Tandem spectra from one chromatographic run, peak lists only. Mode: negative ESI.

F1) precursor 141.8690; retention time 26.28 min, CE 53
mz, Relative intensity
52.214, 64
53.719, 67
60.561, 63
91.151, 73
91.993, 100
105.177, 67
141.869, 92

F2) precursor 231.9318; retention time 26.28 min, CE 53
mz, Relative intensity
61.988, 100
99.927, 12
146.968, 5

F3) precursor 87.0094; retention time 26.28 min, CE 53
mz, Relative intensity
51.821, 58
61.338, 69
66.685, 66
82.189, 67
87.010, 100

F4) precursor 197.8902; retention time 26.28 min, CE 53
mz, Relative intensity
61.988, 100
68.996, 6
91.990, 8
119.996, 4

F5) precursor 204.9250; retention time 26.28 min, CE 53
mz, Relative intensity
50.955, 7
54.007, 6
61.988, 100
79.907, 10
86.974, 7
91.989, 9
186.236, 9

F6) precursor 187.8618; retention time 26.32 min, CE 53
mz, Relative intensity
61.988, 100
141.869, 68
159.880, 43
187.862, 7

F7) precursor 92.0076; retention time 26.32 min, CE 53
mz, Relative intensity
79.107, 100
80.163, 94
83.661, 98

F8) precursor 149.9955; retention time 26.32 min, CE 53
mz, Relative intensity
50.704, 45
52.767, 41
57.466, 34
66.672, 41
77.145, 42
79.608, 41
91.989, 62
91.994, 54
149.996, 100

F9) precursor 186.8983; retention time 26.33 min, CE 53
mz, Relative intensity
61.988, 100
91.992, 8
122.896, 42
186.898, 8

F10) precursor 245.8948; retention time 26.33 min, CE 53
mz, Relative intensity
61.988, 100

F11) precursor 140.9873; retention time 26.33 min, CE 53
mz, Relative intensity
56.808, 33
56.821, 35
76.148, 36
79.518, 41
91.991, 100

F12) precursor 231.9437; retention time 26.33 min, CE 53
mz, Relative intensity
61.988, 100
99.927, 9
187.944, 4

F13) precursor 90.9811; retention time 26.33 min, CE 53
mz, Relative intensity
51.512, 81
54.089, 94
58.524, 90
59.394, 92
66.928, 100
81.592, 99

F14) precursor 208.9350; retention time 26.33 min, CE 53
mz, Relative intensity
52.909, 51
61.988, 100
72.906, 55
83.038, 53
92.053, 52
163.046, 62

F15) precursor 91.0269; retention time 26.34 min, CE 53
mz, Relative intensity
53.839, 83
54.188, 93
59.809, 94
65.230, 80
87.613, 97
88.617, 100

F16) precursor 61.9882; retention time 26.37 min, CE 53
mz, Relative intensity
61.988, 100

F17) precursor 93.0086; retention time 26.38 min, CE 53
mz, Relative intensity
55.008, 39
58.940, 38
65.015, 100
70.050, 39
93.011, 81

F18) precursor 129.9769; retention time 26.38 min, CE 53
mz, Relative intensity
61.988, 100

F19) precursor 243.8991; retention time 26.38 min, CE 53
mz, Relative intensity
61.988, 100
89.927, 4

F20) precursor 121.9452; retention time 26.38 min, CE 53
mz, Relative intensity
61.988, 100
78.990, 5
94.031, 10
110.090, 7

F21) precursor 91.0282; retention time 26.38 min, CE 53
mz, Relative intensity
61.661, 87
87.595, 100
87.865, 87
88.502, 97

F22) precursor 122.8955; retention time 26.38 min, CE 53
mz, Relative intensity
50.057, 59
91.991, 90
101.034, 58
122.895, 100

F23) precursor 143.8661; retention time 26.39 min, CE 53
mz, Relative intensity
67.848, 87
69.308, 83
74.917, 98
76.424, 96
77.003, 93
97.311, 100

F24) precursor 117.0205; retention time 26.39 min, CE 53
mz, Relative intensity
60.955, 30
73.030, 100
90.010, 29
91.989, 34
99.927, 85

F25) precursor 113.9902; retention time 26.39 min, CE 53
mz, Relative intensity
57.919, 38
68.996, 100
69.999, 88
84.887, 42

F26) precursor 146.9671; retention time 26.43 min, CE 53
mz, Relative intensity
61.988, 100

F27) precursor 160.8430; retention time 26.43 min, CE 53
mz, Relative intensity
55.895, 2
61.056, 2
65.091, 2
66.994, 2
160.843, 100

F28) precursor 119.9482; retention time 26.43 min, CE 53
mz, Relative intensity
61.988, 100

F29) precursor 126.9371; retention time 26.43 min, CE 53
mz, Relative intensity
52.019, 6
79.073, 7
82.947, 100

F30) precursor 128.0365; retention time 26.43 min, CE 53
mz, Relative intensity
69.774, 19
73.097, 17
76.857, 17
89.480, 20
94.916, 20
128.037, 100

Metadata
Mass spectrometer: Thermo Q Exactive Orbitrap
Preparation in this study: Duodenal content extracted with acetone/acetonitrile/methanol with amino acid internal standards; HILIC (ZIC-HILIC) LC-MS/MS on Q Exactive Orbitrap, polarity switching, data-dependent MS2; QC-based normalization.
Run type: pooled QC
Sample: chromatography: HILIC; Merck SeQuant ZIC-HILIC (150 x 2.1 mm, 5 µm); sample source: Quality Control; material: Duodenum; treatment group: Quality Control
Data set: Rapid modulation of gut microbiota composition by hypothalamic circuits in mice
